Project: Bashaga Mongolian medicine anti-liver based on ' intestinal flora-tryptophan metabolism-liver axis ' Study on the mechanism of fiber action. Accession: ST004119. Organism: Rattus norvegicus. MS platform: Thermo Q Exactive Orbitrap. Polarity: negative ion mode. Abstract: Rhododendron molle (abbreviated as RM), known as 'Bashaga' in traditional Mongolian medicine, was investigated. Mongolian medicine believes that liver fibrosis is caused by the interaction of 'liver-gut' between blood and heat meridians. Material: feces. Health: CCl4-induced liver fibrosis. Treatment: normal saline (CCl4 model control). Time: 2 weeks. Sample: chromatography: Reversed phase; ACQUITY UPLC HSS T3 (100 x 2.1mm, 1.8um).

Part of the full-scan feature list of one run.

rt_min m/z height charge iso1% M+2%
10.92 418.9156 8.0e4 - - -
10.92 302.9570 7.8e4 - - -
10.92 426.8011 7.5e4 - - -
10.92 282.9408 7.4e4 - - -
10.92 486.9030 7.4e4 - - -
10.92 376.8530 6.7e4 - - -
10.92 352.9056 4.7e4 - - -
10.92 378.7536 4.1e4 - - -
10.92 404.9246 3.7e4 - - -
10.92 376.8771 3.7e4 - - -
10.92 195.1383 3.6e4 - - -
10.95 380.3172 1.8e5 1 26 -
10.95 269.2122 1.2e5 - - -
10.95 483.2422 6.5e4 - - -
10.95 198.9333 4.7e4 - - -
10.95 478.8208 4.3e4 - - -
10.95 211.9140 2.4e4 - - -
10.95 208.9767 2.1e4 - - -
10.98 119.9457 3.7e5 - - -
10.98 490.1515 3.1e5 1 33 -
10.98 150.8885 2.9e5 - - -
10.98 137.0233 2.8e5 - - -
10.98 194.9051 2.2e5 - - -
10.98 279.0094 2.1e5 - - -
10.98 148.9690 1.9e5 - - -
10.98 316.9476 1.9e5 - - -
10.98 370.9444 1.8e5 - - -
10.98 346.9967 1.6e5 - - -
10.98 350.9282 1.5e5 - - -
10.98 265.9506 1.4e5 - - -
10.98 121.9428 1.4e5 - - -
10.98 263.9849 1.1e5 - - -
10.98 174.0011 1.1e5 - - -
10.98 222.0016 1.1e5 - - -
10.98 147.9619 9.2e4 - - -
10.98 406.0214 9.0e4 - - -
10.98 180.9995 8.8e4 - - -
10.98 159.9854 8.0e4 - - -
10.98 117.0180 8.0e4 - - -
10.98 196.0249 7.8e4 - - -
10.98 430.0091 7.3e4 - - -
10.98 331.9723 7.2e4 - - -
10.98 134.9206 7.1e4 - - -
10.98 195.9051 7.1e4 - - -
10.98 157.9697 6.4e4 - - -
10.98 251.0925 6.0e4 - - -
10.98 149.0095 5.7e4 - - -
10.98 348.9626 5.6e4 - - -
10.98 207.1021 3.5e4 - - -
10.98 364.9815 3.4e4 - - -
11.02 118.9256 4.5e5 - - -
11.02 118.8984 4.1e5 - - -
11.02 464.1357 2.7e5 - - -
11.02 321.0436 2.5e5 - - -
11.02 120.8954 2.2e5 - - -
11.02 138.8889 2.1e5 - - -
11.02 353.9543 1.8e5 - - -
11.02 363.9870 1.8e5 - - -
11.02 499.3098 1.5e5 - - -
11.02 197.9625 1.4e5 - - -
11.02 152.8856 1.2e5 - - -
11.02 116.0241 1.1e5 - - -
11.02 387.9347 1.1e5 - - -
11.02 185.9680 9.5e4 - - -
11.02 280.9752 8.8e4 - - -
11.02 173.9252 8.3e4 - - -
11.02 340.8994 7.6e4 - - -
11.02 360.9161 6.9e4 - - -
11.02 180.8394 6.8e4 - - -
11.02 213.0148 4.1e4 - - -
11.02 157.0108 3.7e4 - - -
11.02 271.9789 3.6e4 - - -
11.02 495.2786 2.8e4 - - -
11.02 315.8782 2.1e4 - - -
11.02 255.8222 2.0e4 - - -
11.02 202.8814 2.0e4 - - -
11.02 347.8609 1.9e4 - - -
11.05 513.3195 2.2e5 - - -
11.05 299.2589 1.7e5 - - -
11.05 507.2728 6.9e4 - - -
11.05 588.8701 2.1e4 - - -
11.09 428.3168 3.8e5 - - -
11.09 222.8403 3.6e5 - - -
11.09 195.8101 1.9e5 - - -
11.09 621.4725 1.3e5 - - -
11.09 397.8135 7.5e4 - - -
11.09 355.3217 5.7e4 - - -
11.09 199.9110 5.5e4 - - -
11.12 431.1899 3.1e5 1 43 -
11.12 197.8072 2.3e5 - - -
11.12 295.2279 1.1e5 - - -
11.12 525.3250 9.5e4 - - -
11.12 393.8432 6.2e4 - - -
11.12 220.8459 5.4e4 - - -
11.12 332.9318 3.9e4 - - -
11.12 203.9039 2.4e4 - - -
11.16 115.9152 3.0e5 - - -
11.16 523.0704 2.2e5 - - -
11.16 328.0520 1.8e5 - - -
11.16 160.9345 1.5e5 - - -
